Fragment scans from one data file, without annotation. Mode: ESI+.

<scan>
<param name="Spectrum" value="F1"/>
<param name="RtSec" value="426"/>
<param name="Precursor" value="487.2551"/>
<m_z>487.255</m_z>
<i>100</i>
</scan>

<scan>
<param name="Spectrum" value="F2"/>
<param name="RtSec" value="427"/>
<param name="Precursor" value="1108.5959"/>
<m_z>1108.595</m_z>
<i>100</i>
</scan>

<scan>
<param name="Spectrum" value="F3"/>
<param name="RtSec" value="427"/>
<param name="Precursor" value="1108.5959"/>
<m_z>309.120 407.332 423.328 435.329 453.340 471.350 489.361 621.400 635.417 797.471 929.520 959.523 1091.570 1108.600</m_z>
<i>5 4 3 4 11 23 7 4 11 5 4 3 7 100</i>
</scan>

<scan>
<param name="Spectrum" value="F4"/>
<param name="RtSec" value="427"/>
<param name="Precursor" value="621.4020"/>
<m_z>621.402</m_z>
<i>100</i>
</scan>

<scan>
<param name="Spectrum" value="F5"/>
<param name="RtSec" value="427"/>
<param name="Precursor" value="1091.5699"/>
<m_z>1091.568</m_z>
<i>100</i>
</scan>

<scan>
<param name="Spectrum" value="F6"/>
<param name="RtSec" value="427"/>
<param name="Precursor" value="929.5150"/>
<m_z>929.516</m_z>
<i>100</i>
</scan>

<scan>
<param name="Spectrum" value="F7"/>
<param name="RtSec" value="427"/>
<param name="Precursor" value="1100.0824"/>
<m_z>309.120 407.332 423.327 435.327 453.339 471.349 472.352 489.362 621.404 635.417 638.432 962.537 976.555 1091.567</m_z>
<i>18 21 13 23 52 100 15 32 19 31 25 13 14 17</i>
</scan>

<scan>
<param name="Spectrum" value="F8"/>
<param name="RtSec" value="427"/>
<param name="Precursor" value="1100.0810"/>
<m_z>54.009 287.056 621.402 622.405 929.514 930.518 1010.543 1011.046 1091.568 1092.075 1092.573 1093.574 1094.574 1100.080</m_z>
<i>4 7 6 2 5 3 3 3 100 16 44 11 4 3</i>
</scan>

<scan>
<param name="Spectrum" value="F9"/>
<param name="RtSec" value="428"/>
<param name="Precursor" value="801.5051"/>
<m_z>801.505</m_z>
<i>100</i>
</scan>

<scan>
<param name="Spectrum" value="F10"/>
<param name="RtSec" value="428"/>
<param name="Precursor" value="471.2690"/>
<m_z>471.269</m_z>
<i>100</i>
</scan>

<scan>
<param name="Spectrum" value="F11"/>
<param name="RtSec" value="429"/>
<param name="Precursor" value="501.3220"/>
<m_z>501.325</m_z>
<i>100</i>
</scan>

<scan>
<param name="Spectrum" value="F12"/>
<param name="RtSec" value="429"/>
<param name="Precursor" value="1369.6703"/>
<m_z>1369.677</m_z>
<i>100</i>
</scan>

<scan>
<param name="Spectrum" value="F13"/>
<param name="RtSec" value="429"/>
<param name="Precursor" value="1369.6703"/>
<m_z>279.109 309.119 453.340 471.348 487.343 635.419 651.412 767.462 797.476 929.516 1091.572 1207.618 1237.632 1369.677</m_z>
<i>10 10 14 37 11 28 15 19 13 12 17 12 28 100</i>
</scan>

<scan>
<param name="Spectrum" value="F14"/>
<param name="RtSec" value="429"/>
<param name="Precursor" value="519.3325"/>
<m_z>519.335</m_z>
<i>100</i>
</scan>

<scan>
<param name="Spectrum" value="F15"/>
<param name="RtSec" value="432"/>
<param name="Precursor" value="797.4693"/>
<m_z>797.473</m_z>
<i>100</i>
</scan>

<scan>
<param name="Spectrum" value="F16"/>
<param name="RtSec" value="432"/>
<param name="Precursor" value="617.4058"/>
<m_z>617.408</m_z>
<i>100</i>
</scan>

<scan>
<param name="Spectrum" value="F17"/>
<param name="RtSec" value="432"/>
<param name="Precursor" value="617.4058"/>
<m_z>189.165 201.164 419.334 437.347 455.356 617.410</m_z>
<i>11 11 39 100 30 20</i>
</scan>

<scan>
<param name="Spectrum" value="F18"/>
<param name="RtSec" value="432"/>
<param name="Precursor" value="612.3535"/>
<m_z>612.352</m_z>
<i>100</i>
</scan>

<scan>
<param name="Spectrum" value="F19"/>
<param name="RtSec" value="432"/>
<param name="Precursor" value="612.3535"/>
<m_z>612.352</m_z>
<i>100</i>
</scan>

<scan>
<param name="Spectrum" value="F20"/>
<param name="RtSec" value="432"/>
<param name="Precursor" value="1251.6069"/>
<m_z>1251.608</m_z>
<i>100</i>
</scan>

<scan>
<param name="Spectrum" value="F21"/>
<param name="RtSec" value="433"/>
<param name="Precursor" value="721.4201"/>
<m_z>721.417</m_z>
<i>100</i>
</scan>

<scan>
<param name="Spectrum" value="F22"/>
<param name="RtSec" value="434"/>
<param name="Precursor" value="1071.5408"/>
<m_z>1071.545</m_z>
<i>100</i>
</scan>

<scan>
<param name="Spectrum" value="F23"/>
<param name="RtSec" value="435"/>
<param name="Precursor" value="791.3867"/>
<m_z>791.387</m_z>
<i>100</i>
</scan>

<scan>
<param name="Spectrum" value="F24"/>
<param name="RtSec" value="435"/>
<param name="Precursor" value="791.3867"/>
<m_z>113.096 129.054 259.170 277.182 389.213 391.192 409.204 447.256 465.267 483.278 575.304 593.314 645.332 791.391</m_z>
<i>6 3 3 6 4 5 6 30 47 100 5 4 4 31</i>
</scan>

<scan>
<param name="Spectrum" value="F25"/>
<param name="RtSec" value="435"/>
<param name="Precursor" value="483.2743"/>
<m_z>483.276</m_z>
<i>100</i>
</scan>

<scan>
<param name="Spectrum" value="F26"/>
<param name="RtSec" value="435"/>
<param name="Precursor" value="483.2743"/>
<m_z>465.269</m_z>
<i>100</i>
</scan>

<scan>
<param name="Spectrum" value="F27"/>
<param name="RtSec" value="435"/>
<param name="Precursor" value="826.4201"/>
<m_z>826.423</m_z>
<i>100</i>
</scan>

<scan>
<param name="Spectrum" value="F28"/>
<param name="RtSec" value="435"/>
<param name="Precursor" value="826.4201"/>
<m_z>447.252 465.266 481.259 482.262 483.274 645.322 791.390 826.419</m_z>
<i>22 33 7 12 98 12 100 46</i>
</scan>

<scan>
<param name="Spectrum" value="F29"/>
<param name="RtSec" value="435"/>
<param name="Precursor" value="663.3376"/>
<m_z>663.341</m_z>
<i>100</i>
</scan>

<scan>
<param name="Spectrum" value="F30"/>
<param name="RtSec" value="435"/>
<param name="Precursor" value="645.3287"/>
<m_z>645.330</m_z>
<i>100</i>
</scan>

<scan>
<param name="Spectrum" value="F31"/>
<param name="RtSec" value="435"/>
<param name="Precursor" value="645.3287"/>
<m_z>151.111 177.091 447.255 465.267 483.279 645.331</m_z>
<i>13 48 50 100 55 17</i>
</scan>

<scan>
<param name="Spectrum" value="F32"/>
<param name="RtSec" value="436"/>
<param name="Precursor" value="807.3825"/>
<m_z>807.384</m_z>
<i>100</i>
</scan>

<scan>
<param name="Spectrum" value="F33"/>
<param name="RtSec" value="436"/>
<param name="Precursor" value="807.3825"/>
<m_z>135.116 189.092 229.160 257.155 275.166 445.240 463.250 481.261 499.271 627.319 643.315 753.351 789.374 807.384</m_z>
<i>6 3 6 12 10 39 21 100 9 5 16 4 6 6</i>
</scan>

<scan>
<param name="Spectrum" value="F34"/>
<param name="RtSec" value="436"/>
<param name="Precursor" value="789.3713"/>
<m_z>789.373</m_z>
<i>100</i>
</scan>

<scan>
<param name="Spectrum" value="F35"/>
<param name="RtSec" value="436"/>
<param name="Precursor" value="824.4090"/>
<m_z>824.411</m_z>
<i>100</i>
</scan>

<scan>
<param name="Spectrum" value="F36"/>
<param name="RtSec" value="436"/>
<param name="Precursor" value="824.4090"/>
<m_z>135.117 229.160 257.154 275.165 445.239 463.250 481.259 499.272 627.320 643.315 753.353 789.371 807.379 824.410</m_z>
<i>5 7 11 11 41 24 100 8 4 18 4 7 6 63</i>
</scan>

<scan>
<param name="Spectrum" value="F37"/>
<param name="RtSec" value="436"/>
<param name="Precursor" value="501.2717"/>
<m_z>501.269</m_z>
<i>100</i>
</scan>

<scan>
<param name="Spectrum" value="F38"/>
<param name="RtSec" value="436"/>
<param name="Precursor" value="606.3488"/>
<m_z>606.348</m_z>
<i>100</i>
</scan>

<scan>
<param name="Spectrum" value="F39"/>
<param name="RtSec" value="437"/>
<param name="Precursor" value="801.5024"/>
<m_z>801.503</m_z>
<i>100</i>
</scan>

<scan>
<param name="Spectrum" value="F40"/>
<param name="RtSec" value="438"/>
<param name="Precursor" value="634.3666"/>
<m_z>634.366</m_z>
<i>100</i>
</scan>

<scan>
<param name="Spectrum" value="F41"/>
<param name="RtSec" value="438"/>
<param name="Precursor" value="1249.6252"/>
<m_z>1249.626</m_z>
<i>100</i>
</scan>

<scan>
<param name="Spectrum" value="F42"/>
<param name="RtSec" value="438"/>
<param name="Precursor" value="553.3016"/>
<m_z>553.301</m_z>
<i>100</i>
</scan>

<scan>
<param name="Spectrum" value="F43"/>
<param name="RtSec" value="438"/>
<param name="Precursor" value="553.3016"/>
<m_z>287.240 553.300</m_z>
<i>100 52</i>
</scan>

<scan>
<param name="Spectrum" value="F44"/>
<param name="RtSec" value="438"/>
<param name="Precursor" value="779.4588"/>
<m_z>779.460</m_z>
<i>100</i>
</scan>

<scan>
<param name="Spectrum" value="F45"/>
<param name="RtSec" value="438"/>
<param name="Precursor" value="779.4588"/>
<m_z>407.331 437.341 453.337 455.354 581.385 599.393 617.408 779.464</m_z>
<i>40 100 99 90 48 48 40 56</i>
</scan>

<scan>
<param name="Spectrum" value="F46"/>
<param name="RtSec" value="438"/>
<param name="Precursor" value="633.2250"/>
<m_z>633.226</m_z>
<i>100</i>
</scan>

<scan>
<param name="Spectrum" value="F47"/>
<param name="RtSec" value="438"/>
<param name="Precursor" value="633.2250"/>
<m_z>147.066 309.120 407.332 435.327 453.338</m_z>
<i>14 24 42 18 100</i>
</scan>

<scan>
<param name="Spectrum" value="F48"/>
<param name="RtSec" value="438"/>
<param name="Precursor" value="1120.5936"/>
<m_z>1120.593</m_z>
<i>100</i>
</scan>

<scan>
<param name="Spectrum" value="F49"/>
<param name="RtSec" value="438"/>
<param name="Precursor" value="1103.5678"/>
<m_z>1103.568</m_z>
<i>100</i>
</scan>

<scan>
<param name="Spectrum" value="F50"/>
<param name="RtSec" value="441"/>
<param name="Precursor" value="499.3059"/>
<m_z>499.306</m_z>
<i>100</i>
</scan>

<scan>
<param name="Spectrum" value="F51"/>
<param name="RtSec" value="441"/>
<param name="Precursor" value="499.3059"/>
<m_z>369.207 387.217 481.298 499.310</m_z>
<i>13 23 19 100</i>
</scan>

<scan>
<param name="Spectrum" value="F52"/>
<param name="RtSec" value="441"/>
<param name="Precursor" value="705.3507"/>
<m_z>705.352</m_z>
<i>100</i>
</scan>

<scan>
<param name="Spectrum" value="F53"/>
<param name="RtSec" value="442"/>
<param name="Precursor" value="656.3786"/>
<m_z>54.010 68.012 227.175 452.248 473.283 515.294 516.285 538.296 560.310 634.364 639.351 639.853 641.354 656.378</m_z>
<i>100 14 4 6 5 7 7 4 4 6 7 4 4 13</i>
</scan>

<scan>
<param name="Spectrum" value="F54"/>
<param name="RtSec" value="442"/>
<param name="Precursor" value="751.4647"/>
<m_z>747.468 751.465</m_z>
<i>2 100</i>
</scan>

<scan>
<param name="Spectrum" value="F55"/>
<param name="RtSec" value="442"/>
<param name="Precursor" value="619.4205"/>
<m_z>619.422</m_z>
<i>100</i>
</scan>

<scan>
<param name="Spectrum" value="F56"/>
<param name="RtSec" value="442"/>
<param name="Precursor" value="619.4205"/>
<m_z>437.341 455.354 619.420</m_z>
<i>100 75 68</i>
</scan>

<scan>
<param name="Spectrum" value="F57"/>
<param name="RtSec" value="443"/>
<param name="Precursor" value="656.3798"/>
<m_z>656.382</m_z>
<i>100</i>
</scan>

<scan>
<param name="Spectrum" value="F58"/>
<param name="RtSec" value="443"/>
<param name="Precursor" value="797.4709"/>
<m_z>797.471</m_z>
<i>100</i>
</scan>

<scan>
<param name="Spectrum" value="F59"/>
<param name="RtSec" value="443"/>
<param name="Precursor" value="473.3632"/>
<m_z>473.364</m_z>
<i>100</i>
</scan>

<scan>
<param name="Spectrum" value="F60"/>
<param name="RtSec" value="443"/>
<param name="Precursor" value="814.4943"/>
<m_z>814.497</m_z>
<i>100</i>
</scan>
